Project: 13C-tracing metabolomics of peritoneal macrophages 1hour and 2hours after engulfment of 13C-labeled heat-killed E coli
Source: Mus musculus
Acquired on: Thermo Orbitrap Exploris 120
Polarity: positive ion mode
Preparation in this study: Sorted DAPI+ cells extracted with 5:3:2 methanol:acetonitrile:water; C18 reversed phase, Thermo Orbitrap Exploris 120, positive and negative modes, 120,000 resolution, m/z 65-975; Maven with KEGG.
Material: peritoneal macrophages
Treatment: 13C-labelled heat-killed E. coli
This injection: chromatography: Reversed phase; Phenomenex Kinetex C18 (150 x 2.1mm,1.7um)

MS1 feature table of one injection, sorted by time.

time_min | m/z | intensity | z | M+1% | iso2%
1.56 | 246.145 | 2.9e5 | 1 | 12 | -
1.56 | 100.510 | 4.5e5 | - | - | -
1.57 | 84.081 | 1.2e6 | - | - | -
1.57 | 100.011 | 9.2e4 | - | - | -
1.58 | 99.512 | 1.1e6 | - | - | -
1.59 | 485.812 | 5.7e4 | - | - | -
1.60 | 111.020 | 7.7e5 | - | - | -
1.60 | 176.972 | 4.1e5 | - | - | -
1.60 | 217.105 | 3.1e5 | - | - | -
1.60 | 195.123 | 2.8e5 | 1 | 8 | -
1.61 | 223.988 | 4.5e5 | - | - | -
1.61 | 203.139 | 4.4e5 | - | - | -
1.61 | 90.009 | 8.2e4 | - | - | -
1.61 | 182.962 | 8.6e4 | - | - | -
1.61 | 467.801 | 5.7e4 | 1 | 18 | -
1.61 | 204.967 | 9.6e4 | - | - | -
1.62 | 199.988 | 2.6e5 | 1 | 6 | -
1.62 | 260.160 | 2.3e5 | 1 | 11 | -
1.63 | 81.521 | 6.9e5 | - | - | -
1.63 | 186.956 | 6.4e5 | - | - | -
1.63 | 176.972 | 3.9e5 | - | - | -
1.63 | 102.034 | 4.5e5 | - | - | -
1.63 | 572.767 | 1.3e5 | - | - | -
1.64 | 102.128 | 1.2e5 | - | - | -
1.64 | 243.134 | 9.0e4 | - | - | -
1.64 | 110.522 | 7.5e4 | - | - | -
1.64 | 388.699 | 7.3e4 | - | - | -
1.65 | 203.139 | 6.7e5 | 1 | 9 | -
1.65 | 237.123 | 4.4e5 | 1 | 12 | -
1.65 | 194.118 | 1.7e5 | - | - | -
1.65 | 367.954 | 9.7e4 | - | - | -
1.65 | 233.150 | 4.1e5 | - | - | -
1.65 | 189.123 | 4.0e5 | - | - | -
1.65 | 367.703 | 1.6e5 | - | - | -
1.65 | 247.129 | 1.5e5 | 1 | 10 | -
1.65 | 578.526 | 1.0e5 | - | - | -
1.65 | 425.207 | 9.0e4 | 3 | 56 | -
1.65 | 288.192 | 8.3e4 | - | - | -
1.65 | 563.760 | 6.9e4 | 2 | 50 | -
1.66 | 281.150 | 1.7e5 | 1 | 14 | -
